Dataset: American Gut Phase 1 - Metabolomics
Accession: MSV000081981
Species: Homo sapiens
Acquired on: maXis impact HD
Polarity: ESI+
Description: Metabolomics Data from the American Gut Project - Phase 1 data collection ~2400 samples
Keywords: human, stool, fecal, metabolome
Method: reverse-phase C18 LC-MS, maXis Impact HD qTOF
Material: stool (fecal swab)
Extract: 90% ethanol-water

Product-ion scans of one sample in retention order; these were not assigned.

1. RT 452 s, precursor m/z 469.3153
469.3139 999
283.2686 23
299.2599 21
209.1183 20
466.5594 19
466.2597 19
285.2852 18
467.2779 18
109.0999 16
449.2226 14
467.4546 14
193.1988 13
380.8548 13
422.3559 13
425.7989 13
405.3751 12
406.6915 12
407.2462 12
413.4830 11
153.0351 11
404.2721 10
411.3022 10
454.4381 10
466.3230 10

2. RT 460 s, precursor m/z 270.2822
270.2788 999
125.1314 24
93.0712 21
85.1043 19

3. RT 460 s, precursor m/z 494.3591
283.2636 999
284.2685 353
477.3984 183
89.0615 140
177.1160 91
478.3787 91
98.9833 88
133.0867 69
153.0953 55
195.1676 51
476.4098 46
117.0911 45
333.1842 45
157.1275 43
284.3022 43
373.1958 43
341.2930 41
435.3058 41
97.0995 38
264.8019 38
319.2320 38
474.8654 38
87.0827 37
85.0982 35
99.0791 35
142.1717 35
175.1331 35
209.0640 35
233.1785 35
90.0632 34
313.3102 34
441.8044 34
445.1836 34
163.1017 32
187.0584 32
491.2182 32

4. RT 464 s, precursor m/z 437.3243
437.3241 999
98.9830 277
100.9880 60
120.0103 39
124.1126 33
181.0883 33
190.1128 33
267.1740 30
297.0821 29
84.0825 28
96.0877 28
209.0982 26
240.3042 22
349.2284 21
195.0805 18

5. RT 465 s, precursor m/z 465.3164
465.3175 999
299.0581 157
157.1254 141
405.2981 141
177.1276 112
217.2119 112
155.0145 106
345.2723 102
444.3751 96
254.0351 90
451.3938 83
195.1205 80
187.0375 74
219.9839 74
447.3494 74
83.0122 70
244.9624 70
250.1817 67
281.0518 64
203.1759 58
234.1041 54
407.2043 54
375.3224 51

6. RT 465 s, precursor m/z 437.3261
437.3250 999
98.9854 302
405.7785 51
116.9936 49
267.1714 36
133.1073 31
99.1180 25
199.0816 25
434.9779 24
236.1330 23
435.3557 23
111.1143 22
435.2404 21
195.1212 18
435.3007 17

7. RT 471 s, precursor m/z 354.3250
331.3035 999
354.3212 649
313.2963 211
147.0866 173
75.0267 170
332.3046 158
77.0057 116
113.0772 110
349.3025 95
117.0760 82
89.0437 80
142.1187 71
251.2673 63
114.0944 60
106.0921 58
253.2332 56
293.2632 56
109.1015 52
153.0921 50
177.1680 50
190.9060 50
123.0499 48
87.0638 45
89.0582 45
95.0147 45
295.2874 45
97.1008 41
101.0387 41
129.0717 41
153.1106 41
239.1449 41
239.2209 41
107.0537 39
190.8743 37
314.2938 37
290.2572 35

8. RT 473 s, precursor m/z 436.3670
98.9845 999
116.9948 150
183.9971 69
136.0841 62
157.1260 62
167.0834 62
127.1445 54
417.2210 47
199.9858 45
215.9841 45
228.9992 41
403.8216 39

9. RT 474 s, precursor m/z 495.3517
311.2961 999
89.0604 296
171.1395 195
177.1133 188
312.2993 143
87.0456 118
98.9841 106
460.2955 85
267.2621 83
227.2000 79
492.4201 74
222.1566 70
133.0929 64
175.0925 58
258.9524 58
455.2611 56
184.0699 54
200.1658 52
334.0951 52
493.4405 52
175.1456 50
221.1447 50
493.5385 50
123.1220 46
199.1702 46
315.9972 46
118.0877 45
311.2246 45
139.0376 43
132.1051 41
203.1331 41
493.1523 35

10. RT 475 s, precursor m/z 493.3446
311.2965 999
312.2999 278
89.0613 187
297.2843 139
133.0885 127
177.1148 120
221.1416 117
303.0887 103
376.3589 103
99.1175 98
210.1142 93
136.1070 86
143.0966 79
199.1246 77
295.6792 74
409.7964 74
92.0773 69
490.4772 69
355.2599 60
253.1288 55
491.3319 55
434.3348 53
491.3043 53
290.1297 50
312.0511 48
95.0856 46
137.1333 46
311.2523 46
437.2062 46

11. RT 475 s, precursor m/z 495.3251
495.3218 999
311.2946 841
312.2985 235
177.1142 181
89.0619 170
133.0860 127
313.3053 66
221.1406 62
267.2682 61
484.3260 58
95.0867 54
166.0890 48
193.0879 47
228.7637 47
102.0695 45
169.0526 42
190.1177 42
232.1257 40
175.0933 39
433.3252 39
85.0960 38
355.3194 38
377.2092 38
475.3627 38
171.1361 37
98.9806 33
249.2543 32
460.3858 32
483.3173 32
226.1072 29
227.2006 29
283.1720 29
492.8438 29
112.0874 28

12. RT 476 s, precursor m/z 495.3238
495.3250 999
311.2959 760
312.2967 110
87.0422 101
267.2701 68
133.0817 65
143.1072 65
493.0939 62
468.4217 61
433.3328 58
354.2118 55
222.1436 53
155.0992 52
199.1833 52
317.2105 49
484.8571 49
172.1491 47
215.0515 47
98.9840 46
360.7067 46
311.3535 44
485.3300 43
458.3724 41
243.2489 39
355.0537 39
134.0908 37
199.1317 37
493.5477 37
311.2514 36
349.8286 36
121.0899 34
219.1195 33
341.3019 33
255.2330 31
435.2298 31
467.3191 31

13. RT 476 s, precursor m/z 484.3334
311.2954 999
352.2116 251
283.1902 211
135.1174 191
232.1317 191
312.3119 191
333.2008 166
339.2752 151
443.3784 146
311.2017 135
85.1045 130
210.0395 125
482.3501 125
133.0832 120
204.1346 115
134.0849 110
385.7070 110
393.1986 105
240.1490 100
463.2408 95
482.2270 85
482.4482 80

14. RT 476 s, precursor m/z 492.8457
311.2945 999
171.1439 130
98.9843 107
216.2657 90
379.2435 77
220.8973 75
133.0658 68
144.0728 68
143.0931 66
377.1443 66
484.3318 60
371.2407 56
89.0446 51
134.0903 51
491.2419 51
137.1340 49
312.2981 49
121.1017 47
133.0871 47
208.2188 47
331.1761 45
380.1989 45
386.3773 45
127.1107 43
249.1339 43
303.2051 43
325.0793 43
443.4054 43
253.0564 41
435.3620 36

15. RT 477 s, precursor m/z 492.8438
311.2962 999
267.2747 171
133.0857 128
144.0833 125
433.3358 116
173.1599 107
81.0716 104
98.9894 98
386.3694 98
311.2408 95
312.3008 95
321.2302 92
131.0709 89
95.0807 86
83.0835 79
85.1030 76
87.0450 73
97.0986 67
283.2127 67
448.7249 64
481.2614 64
269.2872 61
375.1250 61
346.2029 58
363.1754 55
340.9919 52

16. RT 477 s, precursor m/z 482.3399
311.2941 999
312.2991 279
89.0609 210
166.0927 148
239.2142 138
135.1153 131
81.0303 124
173.1512 110
100.1196 107
241.9066 107
175.1303 103
140.0828 100
173.0117 100
283.2594 90
171.1352 86
313.2684 86
210.1164 79
115.1057 76
480.8144 76
242.2811 72
355.3273 72
274.2737 69
455.0960 65
464.4012 65
314.3122 62
177.1131 59
171.1158 55
479.3214 55

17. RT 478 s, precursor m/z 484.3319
311.2962 999
481.3471 261
312.3098 184
481.2902 144
173.1567 87
283.1795 87
465.2633 81
482.3318 81
85.1012 69
282.2568 67
89.0576 65
177.1160 61
313.3027 61
155.1759 59
133.0781 55
484.3353 55
267.2455 53
95.0829 51
267.2645 51
282.2811 51
152.1523 49
311.2482 49
144.0879 47
379.1580 47
285.8095 45
109.1023 44
153.0007 44
175.1281 44
227.1994 44
231.1973 44
254.9827 44
429.2828 44
321.2347 40
481.2500 40

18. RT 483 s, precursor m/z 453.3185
453.3205 999
308.1445 48
387.7458 45
229.2143 42
311.2954 42
84.0812 40
118.0912 36
395.2162 36
451.4100 36
229.0472 34
187.0375 29
204.1435 27
420.1510 26
326.7974 25
369.3240 25
417.3914 25
451.2362 23
87.0414 22

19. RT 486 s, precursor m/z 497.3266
494.5555 999
305.9842 864
185.1299 559
279.1813 542
312.2975 525
335.1764 525
227.2439 491
240.8953 491
490.4162 440
135.1147 424
164.1485 407
121.1002 339
435.3614 339
457.2751 339
436.4028 322
173.0199 305

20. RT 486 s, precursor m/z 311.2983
311.2961 999
309.3264 132
239.0863 90
98.1011 85
85.1015 78
271.2814 78
88.0792 64
135.0869 39

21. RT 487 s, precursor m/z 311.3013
270.2776 999
309.3324 639
219.8710 400
239.1143 400
88.0759 373
85.1024 359
275.2069 359
121.0988 333
257.1891 320
93.0702 293
111.1112 293
271.2853 280
84.0893 266
270.8869 266
207.1299 253

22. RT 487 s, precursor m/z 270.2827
270.2790 999
218.1192 127
238.2559 72
85.1038 70
209.1203 70

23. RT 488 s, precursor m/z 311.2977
311.2943 999
309.3135 69
142.9418 49
270.2788 49
83.0843 43
218.8796 43
88.0766 40
109.0972 36
181.1614 33
111.1163 32
272.8911 31

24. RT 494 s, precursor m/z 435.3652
98.9848 999
311.2933 556
433.3053 153
267.1748 133
116.9952 110
312.3024 107
417.2925 102
417.3473 94
213.0102 92
180.9837 89
433.0374 84
359.2438 74
151.0764 66
197.0134 64
433.3419 64
194.9977 61
267.1512 61
100.8718 59
281.1009 54
283.2641 54
199.0116 46
198.0144 41
319.1846 41
433.2490 41

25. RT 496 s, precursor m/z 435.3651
98.9852 999
433.2983 206
213.0062 112
311.2846 92
116.9918 65
433.3545 47
100.1202 46
87.0443 44
314.3134 43
182.0034 41
123.1164 37
177.1632 36
232.9956 34
400.3498 33
303.1024 32

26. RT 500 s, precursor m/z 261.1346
261.1329 999
243.1819 101

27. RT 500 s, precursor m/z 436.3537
98.9854 999
116.9951 142
197.0097 96
224.0326 53
267.1765 53
175.1432 51
269.1824 46
177.1286 41
288.8189 41
434.3139 41
434.3857 40
151.0193 35
282.2835 33
398.7521 33
421.3624 33
433.3057 33

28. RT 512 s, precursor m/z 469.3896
469.3874 999
467.3321 406
466.5349 198
467.5360 96
371.7127 50
200.9557 48
238.0616 46
331.1187 46
466.3031 46
133.0792 42
212.2475 42
203.0306 41
466.4448 41
313.2967 39
331.3206 39
427.1185 39
84.0435 35
467.4361 33
162.9074 31
437.2246 31
467.2525 31
403.0520 30

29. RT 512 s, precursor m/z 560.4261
557.4335 999
117.0909 948
175.1369 752
558.4453 602
173.1581 447
117.0513 260
513.5242 237
233.1733 178
132.0777 160
514.3907 146
312.2989 141
273.1833 137
400.2392 137
118.0934 132
121.0329 132
357.2123 132
557.5385 132
232.1967 123
558.2370 123
86.0615 119
115.1136 119
291.2156 119
133.0836 114
206.1455 109
234.1780 109
99.0795 105
349.2619 100
441.3436 100
557.3140 100
183.1596 96
279.1715 91
89.0605 87
387.0710 87
515.3334 87
557.1633 87
116.1161 82

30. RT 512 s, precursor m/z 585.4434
582.8964 999
582.3906 987
558.0159 674
283.2698 423
583.4338 313
186.0744 276
413.2891 258
476.0028 245
352.9519 221
160.9659 202
131.0730 196
368.2283 196
189.0798 190
174.1162 184
229.0473 184
166.1012 165
233.2265 165
284.2675 165
309.9402 165
117.0879 159
152.9576 159
157.1176 159
542.1912 159
559.0292 159
166.1328 153
265.9420 153
233.1781 147
345.3551 147
369.3102 147
282.9069 141
287.9509 135
290.8249 135
583.9196 135
183.0314 129
472.3749 129
505.0775 129

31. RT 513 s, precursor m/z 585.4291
583.4130 999
585.4351 974
582.3981 806
582.9047 633
558.0090 493
227.2003 432
287.9464 259
283.2606 206
583.9011 189
316.2262 185
157.1301 177
123.1188 156
125.9936 140
122.0242 132
190.9563 132
444.4383 132
413.9683 127
333.1170 123
476.0005 115
117.0872 111
263.2372 111
233.1738 107
243.9448 107
543.7548 107
141.0968 103
268.9415 103
299.1367 103
580.4658 103
312.3023 99
382.7398 99
582.5466 99
117.0555 95
455.9712 95
173.1201 86
527.2767 86
532.3084 86

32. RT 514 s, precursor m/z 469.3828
469.3853 999
467.3618 135
137.1267 129
466.5324 129
467.3197 129
467.2932 110
421.3676 106
467.4016 106
302.1549 87
467.2282 87
466.2243 84
313.2753 77
466.3515 77
269.0116 74
466.3989 74
152.9797 71
406.2930 71
330.1153 68
433.3711 68
422.7269 61
236.0529 58
216.1134 55

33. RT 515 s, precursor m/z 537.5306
282.2788 999
283.2783 239
281.3009 219
203.1318 211
537.5328 191
355.0652 133
87.0440 130
117.0901 97
311.2914 97
198.9106 94
299.3067 89
121.1021 80
175.1372 78
225.0456 78
307.0985 78
83.0883 75
332.2589 75
371.1021 75
255.2254 69
420.2371 69
459.3275 69
123.0109 67
223.0597 64
250.9630 61
271.2686 61
227.2047 58
323.2209 58
284.9718 55
298.2725 55
395.3043 55
284.2899 53
209.0101 50
534.2640 47
297.0811 44

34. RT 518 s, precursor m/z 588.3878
588.3835 999
586.0479 296
558.0034 210
310.3141 204
87.0457 148
585.4352 139
245.2303 130
227.2020 123
228.2070 108
390.2401 105
359.2851 102
374.7627 102
456.9967 102
467.3308 99
475.9902 89
97.0992 86
117.0913 86
199.1401 86
234.1710 83
175.1265 80
331.9448 80
496.0029 77
186.9704 74
255.2301 74
268.9688 74
585.9250 74
145.0283 71
284.2715 71
417.2224 71
125.1339 68
216.0963 68
254.9868 68
391.0898 68
393.9803 68
439.0641 68

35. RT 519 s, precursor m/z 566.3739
566.3737 999
282.2786 329
283.2817 207
117.0873 187
227.1997 173
284.2947 127
299.3030 122
228.2051 103
311.3078 103
314.6853 103
113.1311 101
115.0828 101
169.1599 89
191.1783 89
310.3198 89
312.3300 84
549.3460 77
167.1100 74
563.9055 74
81.0313 72
175.1354 72
325.2851 72
491.4961 72
183.1868 67
333.1860 67
446.0383 65
157.1258 62
518.9801 62
564.3922 62
117.0555 60
171.1414 60
331.0578 60
115.1132 58
215.1319 58
309.3298 58
564.1818 58

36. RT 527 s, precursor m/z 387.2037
385.2583 999
330.2751 571
103.0874 454
85.1054 428
283.1488 363
339.3792 363
177.1261 324
287.1725 311
343.2136 311
136.1240 298
382.1030 285
219.0135 272
341.1761 234

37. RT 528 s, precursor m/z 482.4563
264.2698 999
282.2817 154
465.4568 134
252.2750 120
464.4348 114
117.0992 94
326.8490 87
89.0610 82
157.1044 82
174.1369 82
236.2393 82
121.1039 74
281.9826 74
264.2396 69
335.1875 69
448.3735 67
227.1873 65
434.3928 62
443.2705 60
200.1991 58
222.7829 58
236.1785 56
265.2749 56
268.2983 56
479.4358 56
282.2220 54
247.2305 51
423.3798 51
184.0685 49
458.9512 49
464.2831 45
482.4511 45
97.1031 42
274.2822 42
462.0313 40
464.4019 40

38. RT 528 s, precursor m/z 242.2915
85.1024 999
211.0589 317
86.1040 259
97.1045 250
158.9366 240
224.1163 211
171.0269 202
185.0822 173
159.9344 163

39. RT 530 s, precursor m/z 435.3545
98.9847 999
116.9958 129
433.2968 109

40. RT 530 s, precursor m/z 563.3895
561.3253 999
310.3083 389
282.2783 349
299.3124 328
515.3177 182
87.0460 176
309.3231 176
560.3734 176
282.2443 173
328.3474 173
115.0814 161
561.3920 161
81.0319 140
283.2888 137
469.3146 134
247.0065 128
117.0904 125
560.5324 118
293.8250 109
281.2943 106
102.1008 103
267.1675 103
457.2885 100
429.2557 97
175.1301 85
176.1259 85
238.2531 85
279.2873 85
517.4081 85
327.3340 82
136.0835 76
269.1934 76
464.5260 73
146.1066 70
414.7220 70
205.1980 67
